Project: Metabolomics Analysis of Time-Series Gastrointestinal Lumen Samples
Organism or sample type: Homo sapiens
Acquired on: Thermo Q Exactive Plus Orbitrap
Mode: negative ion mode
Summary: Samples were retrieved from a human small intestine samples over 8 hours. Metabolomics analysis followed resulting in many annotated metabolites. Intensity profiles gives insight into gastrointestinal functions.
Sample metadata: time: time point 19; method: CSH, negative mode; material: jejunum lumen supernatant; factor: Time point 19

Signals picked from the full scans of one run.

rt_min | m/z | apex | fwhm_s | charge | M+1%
10.92 | 214.080 | 9.2e5 | 3 | - | -
10.94 | 141.015 | 3.7e7 | 11 | 1 | 5
10.94 | 212.017 | 1.5e6 | 7 | - | -
10.94 | 299.005 | 1.4e6 | 212 | - | -
10.98 | 212.129 | 1.4e6 | 6 | - | -
10.98 | 212.015 | 1.2e6 | 4 | - | -
11.00 | 158.974 | 2.5e6 | 8 | - | -
11.03 | 141.000 | 7.8e5 | 14 | - | -
11.08 | 212.018 | 1.5e6 | 20 | 1 | 11
11.09 | 212.129 | 1.5e6 | 3 | 1 | 9
11.12 | 158.974 | 2.6e6 | 29 | - | -
11.14 | 212.127 | 1.2e6 | 2 | - | -
11.20 | 212.128 | 1.2e6 | 4 | - | -
11.21 | 127.000 | 4.4e6 | 23 | - | -
11.23 | 212.020 | 1.2e6 | 2 | - | -
11.32 | 127.000 | 4.2e6 | 5 | - | -
11.34 | 212.129 | 1.3e6 | 3 | 1 | 13
11.34 | 212.015 | 1.1e6 | 3 | - | -
11.36 | 212.132 | 1.5e6 | 16 | 1 | 11
11.38 | 141.000 | 7.8e5 | 23 | - | -
11.41 | 212.017 | 1.5e6 | 6 | - | -
11.44 | 127.000 | 4.5e6 | 7 | - | -
11.47 | 330.999 | 5.3e5 | 82 | - | -
11.50 | 212.132 | 1.4e6 | 4 | - | -
11.56 | 212.128 | 1.4e6 | 4 | - | -
11.56 | 212.015 | 1.3e6 | 4 | - | -
11.57 | 116.971 | 5.1e5 | 21 | - | -
11.58 | 142.019 | 1.9e6 | 10 | - | -
11.59 | 212.132 | 1.5e6 | 3 | - | -
11.59 | 127.000 | 4.6e6 | 10 | - | -
11.59 | 291.007 | 1.8e6 | 138 | - | -
11.59 | 455.012 | 8.4e5 | 84 | - | -
11.61 | 214.080 | 9.4e5 | 10 | - | -
11.63 | 212.129 | 1.5e6 | 6 | - | -
11.63 | 440.997 | 5.9e5 | 72 | - | -
11.64 | 209.003 | 9.7e5 | 141 | - | -
11.66 | 212.014 | 1.2e6 | 3 | - | -
11.68 | 127.000 | 4.3e6 | 4 | - | -
11.68 | 373.009 | 1.9e6 | 106 | - | -
11.68 | 491.358 | 1.5e6 | 29 | - | -
11.68 | 469.028 | 9.8e5 | 35 | - | -
11.68 | 158.974 | 2.4e6 | 13 | - | -
11.68 | 345.014 | 5.6e5 | 39 | - | -
11.72 | 305.059 | 6.0e5 | 96 | - | -
11.74 | 127.000 | 4.4e6 | 2 | - | -
11.74 | 369.239 | 9.3e5 | 7 | - | -
11.74 | 449.311 | 7.9e5 | 8 | 1 | 31
11.74 | 492.361 | 5.1e5 | 7 | - | -
11.75 | 377.272 | 6.8e6 | 26 | - | -
11.75 | 393.295 | 6.7e5 | 20 | - | -
11.75 | 236.970 | 5.5e5 | 202 | - | -
11.76 | 212.018 | 1.7e6 | 20 | - | -
11.78 | 244.064 | 1.9e6 | 22 | 1 | 11
11.78 | 234.975 | 1.3e6 | 249 | - | -
11.78 | 358.994 | 9.5e5 | 115 | - | -
11.78 | 298.129 | 5.9e5 | 10 | - | -
11.78 | 141.015 | 4.9e7 | 61 | - | -
11.78 | 127.000 | 4.6e6 | 8 | - | -
11.78 | 230.048 | 5.0e5 | 20 | - | -
11.79 | 214.080 | 9.3e5 | 5 | 1 | 9
11.79 | 276.991 | 6.7e5 | 105 | - | -
11.80 | 155.000 | 9.1e5 | 250 | - | -
11.81 | 212.093 | 5.7e5 | 10 | - | -
11.81 | 391.287 | 3.6e7 | 33 | 1 | 23
11.81 | 505.374 | 8.8e6 | 11 | 1 | 35
11.81 | 463.327 | 5.9e6 | 9 | 1 | 29
11.81 | 358.150 | 1.6e6 | 9 | - | -
11.81 | 184.042 | 1.5e6 | 36 | - | -
11.81 | 166.032 | 1.0e6 | 17 | - | -
11.81 | 316.103 | 5.7e5 | 10 | - | -
11.81 | 344.978 | 5.2e5 | 9 | - | -
11.82 | 212.131 | 1.6e6 | 21 | - | -
11.82 | 331.266 | 6.6e5 | 26 | - | -
11.84 | 507.372 | 6.6e5 | 14 | - | -
11.84 | 212.020 | 1.4e6 | 3 | - | -
11.85 | 378.275 | 1.5e6 | 17 | - | -
11.85 | 491.358 | 1.3e6 | 13 | - | -
11.85 | 419.319 | 1.0e6 | 62 | - | -
11.86 | 212.013 | 7.7e5 | 5 | - | -
11.89 | 212.020 | 1.2e6 | 5 | - | -
11.89 | 481.329 | 5.0e5 | 27 | - | -
11.91 | 212.128 | 1.1e6 | 5 | - | -
11.91 | 214.080 | 7.9e5 | 4 | - | -
11.92 | 127.000 | 3.1e6 | 12 | - | -
11.92 | 116.971 | 5.8e5 | 23 | - | -
11.99 | 212.019 | 1.4e6 | 4 | - | -
12.03 | 212.134 | 1.1e6 | 3 | - | -
12.10 | 212.018 | 1.5e6 | 11 | - | -
12.16 | 367.243 | 3.5e6 | 43 | 1 | 22
12.16 | 325.183 | 7.6e5 | 41 | - | -
12.16 | 284.267 | 6.1e5 | 41 | - | -
12.17 | 212.127 | 1.1e6 | 3 | - | -
12.19 | 143.106 | 1.4e6 | 17 | - | -
12.22 | 393.282 | 2.2e6 | 45 | 1 | 26
12.22 | 1115.890 | 6.8e5 | 6 | 1 | 77
12.23 | 256.235 | 5.7e5 | 44 | - | -
12.27 | 212.015 | 1.3e6 | 2 | - | -
12.27 | 212.127 | 1.0e6 | 3 | - | -
12.28 | 127.000 | 1.9e6 | 7 | 1 | 3
12.30 | 143.106 | 1.6e6 | 8 | - | -
12.38 | 1025.962 | 8.5e5 | 2 | 1 | 90
12.39 | 157.122 | 1.1e6 | 43 | 1 | 12
12.39 | 186.112 | 7.4e5 | 38 | - | -
12.40 | 212.128 | 1.3e6 | 4 | 1 | 11
12.43 | 283.263 | 2.6e6 | 57 | - | -
12.44 | 311.168 | 7.9e5 | 40 | 1 | 18
12.49 | 255.232 | 2.8e6 | 57 | - | -
12.49 | 127.000 | 1.6e6 | 4 | - | -
12.49 | 211.928 | 1.4e6 | 24 | - | -
12.49 | 293.175 | 1.3e6 | 42 | - | -
12.50 | 139.006 | 1.3e6 | 30 | - | -
12.53 | 143.106 | 1.7e6 | 15 | - | -
12.54 | 212.132 | 1.3e6 | 6 | 1 | 11
12.54 | 212.020 | 1.0e6 | 2 | - | -
12.54 | 214.080 | 8.6e5 | 5 | 1 | 8
12.54 | 409.290 | 7.0e5 | 24 | - | -
12.56 | 212.015 | 1.2e6 | 4 | - | -
12.57 | 212.129 | 1.3e6 | 4 | - | -
12.59 | 433.334 | 6.2e6 | 31 | 1 | 28
12.59 | 239.095 | 1.1e6 | 22 | - | -
12.60 | 116.971 | 7.0e5 | 28 | - | -
12.65 | 158.974 | 7.6e6 | 5 | - | -
12.68 | 197.047 | 3.0e6 | 39 | 1 | 5
12.68 | 287.993 | 3.4e6 | 5 | 1 | 12
12.68 | 288.030 | 3.1e6 | 24 | 1 | 14
12.69 | 230.048 | 1.0e6 | 4 | - | -
12.69 | 286.111 | 8.6e5 | 28 | 1 | 17
12.69 | 172.957 | 6.9e5 | 2 | - | -
12.69 | 155.000 | 6.4e5 | 2 | - | -
12.70 | 235.973 | 5.7e6 | 6 | 1 | 6
12.70 | 244.064 | 3.8e6 | 4 | 1 | 10
12.70 | 508.984 | 1.2e6 | 2 | - | -
12.70 | 590.987 | 1.1e6 | 2 | - | -
12.70 | 157.010 | 1.1e6 | 2 | - | -
12.70 | 344.978 | 1.0e6 | 2 | - | -
12.70 | 426.981 | 9.9e5 | 2 | - | -
12.70 | 672.990 | 9.8e5 | 2 | - | -
12.70 | 346.066 | 6.1e5 | 6 | - | -
12.70 | 444.984 | 5.1e5 | 2 | - | -
12.71 | 141.015 | 1.9e8 | 2 | 1 | 5
12.71 | 305.022 | 4.8e7 | 2 | 1 | 9
12.71 | 387.025 | 4.7e7 | 2 | 1 | 11
12.71 | 469.028 | 2.7e7 | 2 | 1 | 15
12.71 | 223.019 | 2.6e7 | 2 | 1 | 7
12.71 | 551.031 | 1.8e7 | 2 | 1 | 19
12.71 | 373.009 | 1.8e7 | 2 | 1 | 10
12.71 | 455.012 | 1.4e7 | 2 | 1 | 13
12.71 | 127.000 | 1.3e7 | 3 | 1 | 3
12.71 | 633.034 | 1.2e7 | 2 | - | -
12.71 | 291.007 | 1.2e7 | 2 | 1 | 7
12.71 | 537.015 | 1.1e7 | 2 | 1 | 15
12.71 | 619.018 | 8.6e6 | 2 | - | -
12.71 | 715.037 | 8.4e6 | 2 | - | -
12.71 | 701.022 | 6.5e6 | 2 | - | -
12.71 | 358.994 | 4.5e6 | 2 | 1 | 7
12.71 | 522.999 | 4.2e6 | 2 | 1 | 15
12.71 | 440.997 | 3.9e6 | 2 | - | -
12.71 | 209.003 | 3.5e6 | 2 | 1 | 6
12.71 | 605.003 | 3.4e6 | 2 | - | -
12.71 | 184.042 | 2.6e6 | 4 | 1 | 8
12.71 | 687.006 | 2.5e6 | 2 | - | -
12.71 | 358.150 | 2.3e6 | 4 | 1 | 21
12.71 | 276.991 | 2.3e6 | 2 | - | -
12.71 | 299.005 | 1.7e6 | 2 | - | -
12.71 | 166.032 | 1.6e6 | 4 | 1 | 4
12.71 | 381.008 | 1.5e6 | 2 | - | -
12.71 | 769.010 | 1.4e6 | 2 | - | -
12.71 | 463.011 | 1.2e6 | 2 | - | -
12.71 | 591.023 | 1.0e6 | 2 | - | -
12.71 | 511.016 | 8.8e5 | 3 | - | -
12.71 | 403.020 | 7.6e5 | 2 | - | -
12.71 | 316.103 | 7.4e5 | 5 | - | -
12.71 | 446.027 | 7.2e5 | 2 | - | -
12.71 | 579.004 | 6.7e5 | 2 | - | -
12.71 | 545.014 | 6.5e5 | 2 | - | -
12.71 | 362.981 | 6.2e5 | 16 | - | -
12.71 | 398.981 | 6.2e5 | 2 | - | -
12.71 | 256.082 | 5.8e5 | 5 | - | -
12.71 | 661.007 | 5.8e5 | 2 | - | -
12.71 | 321.017 | 5.5e5 | 2 | - | -
12.71 | 427.017 | 2.1e6 | 2 | - | -
12.71 | 345.014 | 1.9e6 | 2 | - | -
12.71 | 159.974 | 1.7e6 | 7 | - | -
12.71 | 509.020 | 1.3e6 | 2 | - | -
12.71 | 212.133 | 9.8e5 | 5 | 1 | 20
12.71 | 413.002 | 9.8e5 | 2 | - | -
12.71 | 298.129 | 9.7e5 | 3 | - | -
12.71 | 330.999 | 9.0e5 | 2 | - | -
12.71 | 593.019 | 8.5e5 | 3 | - | -
12.71 | 495.005 | 6.8e5 | 2 | - | -
12.71 | 675.022 | 6.6e5 | 2 | - | -
12.71 | 263.012 | 6.6e5 | 2 | - | -
12.71 | 574.992 | 5.9e5 | 2 | - | -
12.71 | 316.978 | 5.3e5 | 3 | - | -
12.71 | 577.007 | 5.1e5 | 2 | - | -
12.72 | 158.974 | 1.5e7 | 4 | 1 | 4
12.72 | 234.975 | 2.1e6 | 2 | - | -
12.72 | 212.017 | 1.4e6 | 12 | - | -
12.72 | 115.919 | 9.0e5 | 7 | - | -
12.72 | 236.970 | 8.4e5 | 3 | - | -
12.74 | 156.980 | 8.2e5 | 7 | - | -
12.74 | 127.000 | 3.0e6 | 4 | - | -
12.74 | 212.128 | 1.0e6 | 3 | - | -
12.78 | 146.964 | 8.2e5 | 6 | - | -
12.81 | 158.974 | 4.9e6 | 5 | - | -
12.84 | 212.015 | 1.1e6 | 4 | 1 | 12
12.90 | 141.015 | 1.4e7 | 6 | - | -
12.94 | 212.128 | 8.3e5 | 2 | - | -
